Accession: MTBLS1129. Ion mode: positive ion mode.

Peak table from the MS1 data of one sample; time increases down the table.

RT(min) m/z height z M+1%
4.09 806.736 4.2e4 - -
4.09 533.828 3.7e4 - -
4.09 544.497 3.6e4 - -
4.09 651.779 3.3e4 - -
4.09 546.162 3.2e4 - -
4.09 806.980 3.1e4 - -
4.09 660.197 2.9e4 - -
4.10 539.999 7.7e4 3 81
4.10 542.671 6.8e4 - -
4.10 645.795 6.7e4 - -
4.10 642.192 6.5e4 - -
4.10 541.001 6.4e4 - -
4.10 551.507 6.1e4 2 82
4.10 642.392 6.0e4 - -
4.10 666.210 5.6e4 - -
4.10 535.332 5.5e4 - -
4.10 547.169 5.5e4 - -
4.10 799.994 4.2e4 - -
4.10 658.583 4.0e4 - -
4.10 516.315 3.9e4 - -
4.10 653.801 3.7e4 - -
4.10 540.498 3.6e4 - -
4.10 547.841 3.4e4 - -
4.10 658.982 3.3e4 - -
4.10 645.995 3.3e4 - -
4.10 649.775 3.2e4 - -
4.10 811.253 3.1e4 - -
4.10 662.205 7.8e4 - -
4.10 654.403 6.9e4 - -
4.10 662.405 6.5e4 - -
4.10 538.330 6.1e4 - -
4.10 662.005 6.0e4 - -
4.10 546.520 5.7e4 2 92
4.10 560.674 5.5e4 - -
4.10 650.997 5.4e4 - -
4.10 548.168 5.2e4 3 83
4.10 553.172 5.1e4 - -
4.10 810.999 4.9e4 2 116
4.10 553.849 4.8e4 - -
4.10 675.016 4.8e4 - -
4.10 651.196 4.8e4 - -
4.10 545.667 4.7e4 - -
4.10 658.783 4.4e4 - -
4.10 548.666 3.9e4 2 80
4.10 553.666 3.4e4 - -
4.10 668.990 3.4e4 - -
4.11 559.172 7.3e4 3 63
4.11 827.256 6.9e4 2 121
4.11 654.603 6.6e4 - -
4.11 671.208 6.5e4 - -
4.11 548.340 5.8e4 - -
4.11 555.842 5.2e4 - -
4.11 680.014 5.0e4 - -
4.11 133.085 4.9e4 - -
4.11 556.014 4.6e4 - -
4.11 667.387 4.6e4 - -
4.11 660.002 4.4e4 - -
4.11 667.588 4.1e4 - -
4.11 582.853 4.0e4 - -
4.11 828.742 3.4e4 - -
4.11 667.789 3.3e4 - -
4.12 568.532 7.4e4 - -
4.12 563.013 7.4e4 - -
4.12 265.163 6.7e4 - -
4.12 569.177 6.1e4 - -
4.12 663.407 5.9e4 - -
4.12 683.821 5.2e4 - -
4.12 569.850 4.9e4 3 109
4.12 679.615 4.5e4 - -
4.12 309.190 4.4e4 - -
4.12 563.673 4.0e4 - -
4.12 833.011 3.8e4 - -
4.12 850.014 3.7e4 - -
4.12 676.393 3.6e4 - -
4.12 545.505 3.4e4 - -
4.12 450.276 2.8e4 - -
4.12 678.621 7.7e4 - -
4.12 560.345 7.7e4 - -
4.12 570.349 7.5e4 3 94
4.12 575.862 7.2e4 2 93
4.12 574.180 6.9e4 - -
4.12 663.207 6.8e4 - -
4.12 679.815 6.7e4 - -
4.12 575.184 6.7e4 - -
4.12 567.682 6.7e4 - -
4.12 560.181 6.2e4 3 75
4.12 849.269 5.9e4 2 119
4.12 680.818 5.8e4 - -
4.12 838.261 5.7e4 2 141
4.12 860.274 5.0e4 2 125
4.12 672.212 5.0e4 - -
4.12 575.679 4.2e4 - -
4.12 566.845 3.7e4 - -
4.12 567.848 3.7e4 - -
4.12 472.289 2.9e4 - -
4.13 860.523 7.4e4 - -
4.13 696.836 7.4e4 - -
4.13 581.185 7.3e4 2 58
4.13 859.034 7.2e4 1 50
4.13 688.619 7.2e4 1 59
4.13 582.687 6.5e4 - -
4.13 697.426 6.2e4 - -
4.13 672.013 5.2e4 - -
4.13 688.821 5.1e4 - -
4.13 575.019 4.2e4 - -
4.13 597.366 4.0e4 3 111
4.13 571.179 3.7e4 - -
4.13 855.023 3.5e4 2 133
4.13 579.363 7.4e4 - -
4.13 870.040 6.8e4 2 155
4.13 696.231 6.6e4 - -
4.13 871.531 6.6e4 - -
4.13 701.430 6.0e4 - -
4.13 582.187 5.7e4 3 67
4.13 590.190 5.3e4 - -
4.13 585.688 4.4e4 - -
4.13 681.016 4.1e4 - -
4.13 702.411 3.6e4 - -
4.13 872.033 3.4e4 - -
4.13 695.222 3.4e4 - -
4.13 695.406 3.2e4 - -
4.14 590.533 6.4e4 - -
4.14 177.112 6.0e4 - -
4.14 705.641 6.0e4 - -
4.14 577.857 5.7e4 - -
4.14 584.526 5.1e4 - -
4.14 494.302 3.7e4 - -
4.14 718.843 7.6e4 1 56
4.14 265.166 7.1e4 - -
4.14 596.190 7.1e4 - -
4.14 604.702 7.0e4 - -
4.14 582.356 7.0e4 - -
4.14 597.876 6.8e4 2 98
4.14 597.196 6.5e4 2 69
4.14 881.046 6.0e4 2 166
4.14 705.037 5.9e4 - -
4.14 882.535 5.8e4 2 57
4.14 892.056 5.6e4 - -
4.14 612.038 5.5e4 - -
4.14 893.541 5.4e4 2 54
4.14 604.869 5.2e4 - -
4.14 715.037 4.7e4 - -
4.14 698.629 4.2e4 - -
4.14 626.879 4.2e4 - -
4.14 588.525 4.2e4 - -
4.14 715.237 3.6e4 - -
4.14 711.415 3.6e4 - -
4.14 610.355 3.2e4 2 121
4.14 353.217 3.1e4 - -
4.15 714.441 7.5e4 - -
4.15 722.850 7.3e4 - -
4.15 726.855 6.4e4 - -
4.15 599.870 6.1e4 - -
4.15 904.550 6.0e4 - -
4.15 589.694 6.0e4 3 62
4.15 723.251 5.9e4 - -
4.15 600.050 5.7e4 - -
4.15 592.365 5.5e4 3 103
4.15 603.052 5.1e4 - -
4.15 904.800 4.5e4 - -
4.15 893.293 4.4e4 2 125
4.15 199.126 4.3e4 - -
4.15 713.842 4.0e4 - -
4.15 589.530 3.9e4 2 97
4.15 899.544 3.5e4 - -
4.15 723.844 3.4e4 - -
4.15 595.847 3.2e4 - -
4.15 914.567 7.8e4 - -
4.15 607.202 7.8e4 - -
4.15 723.048 7.5e4 - -
4.15 735.665 6.7e4 - -
4.15 731.653 6.5e4 - -
4.15 731.855 6.4e4 - -
4.15 728.045 5.9e4 - -
4.15 604.199 5.8e4 3 67
4.15 732.057 5.1e4 - -
4.15 597.035 4.5e4 - -
4.15 915.555 4.4e4 - -
4.15 745.456 4.4e4 - -
4.15 903.057 4.4e4 - -
4.15 605.879 4.0e4 - -
4.15 732.449 3.3e4 - -
4.15 619.543 3.1e4 - -
4.16 617.547 7.6e4 2 60
4.16 925.324 7.6e4 2 79
4.16 613.376 7.6e4 3 148
4.16 614.709 6.6e4 2 58
4.16 611.705 6.2e4 2 87
4.16 744.466 5.9e4 - -
4.16 613.214 5.9e4 3 176
4.16 618.205 5.8e4 - -
4.16 740.660 5.1e4 - -
4.16 746.051 5.0e4 - -
4.16 914.063 4.3e4 - -
4.16 731.452 4.0e4 - -
4.16 530.758 3.2e4 - -
4.16 936.582 7.6e4 - -
4.16 740.457 7.6e4 - -
4.16 925.573 7.4e4 1 54
4.16 627.224 7.0e4 - -
4.16 745.258 6.9e4 - -
4.16 621.712 6.8e4 - -
4.16 936.333 6.7e4 2 75
4.16 619.211 6.3e4 2 71
4.16 614.556 5.4e4 - -
4.16 534.761 5.0e4 - -
4.16 626.382 4.9e4 3 120
4.16 620.565 4.7e4 - -
4.16 749.263 4.6e4 - -
4.16 614.213 4.5e4 - -
4.16 937.569 4.4e4 - -
4.16 537.191 4.2e4 - -
4.16 925.070 3.8e4 - -
4.16 740.861 3.4e4 - -
4.16 531.608 3.3e4 - -
4.16 749.667 2.8e4 - -
4.17 754.061 7.0e4 - -
4.17 635.076 6.8e4 - -
4.17 632.715 6.3e4 - -
4.17 761.275 6.3e4 - -
4.17 762.870 5.4e4 - -
4.17 753.271 5.3e4 - -
4.17 543.481 5.1e4 - -
4.17 625.211 5.1e4 2 69
4.17 619.884 5.0e4 - -
4.17 550.480 4.8e4 - -
4.17 546.776 4.8e4 - -
4.17 550.624 4.8e4 - -
4.17 543.768 4.8e4 - -
4.17 749.466 4.5e4 - -
4.17 626.215 4.4e4 - -
4.17 758.468 4.4e4 - -
4.17 543.340 4.2e4 - -
4.17 937.817 4.0e4 - -
4.17 544.195 4.0e4 - -
4.17 621.882 3.9e4 - -
4.17 541.051 3.8e4 - -
4.17 541.192 3.8e4 - -
4.17 758.270 3.8e4 - -
4.17 548.924 3.2e4 - -
4.17 542.776 3.1e4 - -
4.17 549.773 7.6e4 - -
4.17 771.474 7.6e4 1 46
4.17 770.683 7.5e4 - -
4.17 649.402 7.2e4 3 104
4.17 947.589 6.6e4 - -
4.17 762.271 6.5e4 - -
4.17 635.557 6.5e4 - -
4.17 556.776 6.4e4 - -
4.17 642.723 6.2e4 3 77
4.17 553.625 6.2e4 - -
4.17 947.337 6.1e4 2 84
4.17 646.399 5.9e4 2 100
4.17 629.054 5.9e4 - -
4.17 543.625 5.5e4 - -
4.17 556.913 5.5e4 - -
4.17 555.500 5.5e4 - -
4.17 958.341 5.4e4 2 77
4.17 549.626 5.1e4 - -
4.17 643.230 4.8e4 2 115
4.17 770.082 4.6e4 - -
4.17 641.227 4.5e4 2 77
4.17 634.559 4.5e4 - -
4.17 762.076 4.4e4 - -
4.17 640.221 4.1e4 - -
4.17 550.057 4.0e4 - -
4.17 553.065 4.0e4 - -
4.17 547.482 3.9e4 - -
4.17 549.073 3.8e4 - -
4.17 948.826 3.6e4 - -
4.17 544.759 3.0e4 - -
4.18 556.206 7.7e4 - -
4.18 771.273 7.6e4 1 56
4.18 645.410 7.4e4 - -
4.18 549.918 7.2e4 - -
4.18 780.078 6.7e4 1 45
4.18 561.644 6.0e4 - -
4.18 958.594 5.7e4 - -
4.18 562.780 5.4e4 - -
4.18 553.770 5.2e4 - -
4.18 771.076 5.1e4 - -
4.18 779.881 5.1e4 - -
4.18 633.720 5.0e4 2 86
4.18 648.729 4.6e4 2 108
4.18 771.674 4.6e4 - -
4.18 770.882 4.4e4 - -
4.18 552.922 4.3e4 - -
4.18 641.900 4.2e4 2 121
4.18 565.638 4.0e4 - -
4.18 555.354 4.0e4 - -
4.18 778.887 3.9e4 - -
4.18 948.573 3.7e4 - -
4.18 636.223 3.6e4 2 116
4.18 779.687 3.6e4 - -
4.18 560.630 3.6e4 - -
4.18 959.583 3.4e4 - -
4.18 557.622 3.4e4 - -
4.18 553.487 3.3e4 - -
4.18 636.392 3.2e4 3 131
4.18 959.833 3.2e4 - -
4.18 647.378 3.2e4 - -
4.18 660.088 7.8e4 - -
4.18 656.909 7.8e4 - -
4.18 788.294 7.8e4 - -
4.18 650.231 7.7e4 - -
4.18 561.789 7.4e4 - -
4.18 656.743 7.1e4 - -
4.18 779.486 6.9e4 - -
4.18 556.061 6.6e4 1 46
4.18 659.416 6.4e4 - -
4.18 555.917 6.4e4 - -
4.18 559.919 6.3e4 - -
4.18 561.933 6.2e4 - -
4.18 657.734 6.1e4 1 52
4.18 969.599 5.8e4 - -
4.18 563.063 5.8e4 - -
4.18 780.477 5.8e4 - -
4.18 556.344 5.7e4 - -
4.18 797.097 5.5e4 - -
4.18 563.206 5.5e4 - -
4.18 562.209 5.3e4 - -
4.18 980.354 5.3e4 2 80
4.18 559.775 5.0e4 - -
4.18 969.349 5.0e4 2 90
4.18 980.606 4.9e4 - -
4.18 568.229 4.8e4 - -
4.18 569.635 4.8e4 - -
4.18 650.400 4.7e4 - -
4.18 657.571 4.5e4 - -
4.18 654.730 4.4e4 - -
4.18 560.065 4.2e4 - -
4.18 569.206 4.0e4 - -
4.18 563.626 3.9e4 - -
4.18 560.774 3.8e4 - -
4.18 567.788 3.7e4 - -
4.18 663.238 3.3e4 - -
4.19 668.080 7.5e4 3 60
4.19 568.931 7.4e4 - -
4.19 787.890 7.4e4 - -
4.19 780.280 7.0e4 - -
4.19 666.753 6.7e4 - -
4.19 664.248 6.6e4 - -
4.19 568.083 6.3e4 - -
4.19 569.498 6.1e4 - -
4.19 571.935 5.9e4 - -
4.19 574.366 5.6e4 - -
4.19 575.217 5.5e4 - -
4.19 574.510 5.4e4 - -
4.19 572.639 5.3e4 - -
4.19 664.416 4.7e4 - -
4.19 563.770 4.6e4 - -
4.19 571.787 4.6e4 - -
4.19 572.498 4.6e4 - -
4.19 788.686 4.1e4 - -
4.19 560.057 4.0e4 - -
4.19 655.733 3.9e4 - -
4.19 787.689 3.9e4 - -
4.19 572.785 3.6e4 - -
4.19 572.354 3.6e4 - -
4.19 797.299 3.5e4 - -
4.19 671.414 3.5e4 3 114
4.19 664.908 3.3e4 3 115
4.19 574.648 3.3e4 - -
4.19 970.838 3.0e4 - -
4.19 575.357 3.0e4 - -
4.19 572.083 2.9e4 - -
4.19 981.846 2.8e4 - -
4.19 565.930 2.8e4 - -
4.19 569.917 2.6e4 - -
4.19 682.256 7.7e4 3 108
4.19 587.800 7.3e4 - -
4.19 580.656 7.2e4 - -
4.19 574.790 7.0e4 - -
4.19 796.900 7.0e4 - -
4.19 575.643 6.7e4 - -
4.19 796.697 6.3e4 1 81
4.19 578.787 5.9e4 - -
4.19 568.501 5.6e4 - -
4.19 788.883 5.6e4 1 48
4.19 574.224 5.5e4 - -
4.19 581.788 5.4e4 1 59
4.19 582.071 5.4e4 - -
4.19 667.418 5.4e4 - -
4.19 580.942 5.1e4 - -
4.19 797.891 4.9e4 - -
4.19 674.096 4.8e4 - -
4.19 678.755 4.7e4 - -
4.19 991.361 4.7e4 2 81
4.19 664.740 4.6e4 3 80
4.19 805.905 4.5e4 - -
4.19 991.610 4.5e4 1 68
4.19 578.926 4.4e4 - -
4.19 575.925 4.4e4 - -
4.19 575.499 4.3e4 - -
4.19 581.648 4.2e4 - -
4.19 672.246 4.2e4 1 63
4.19 797.496 4.1e4 - -
4.19 565.501 3.9e4 - -
4.19 796.495 3.7e4 - -
4.19 798.089 3.7e4 - -
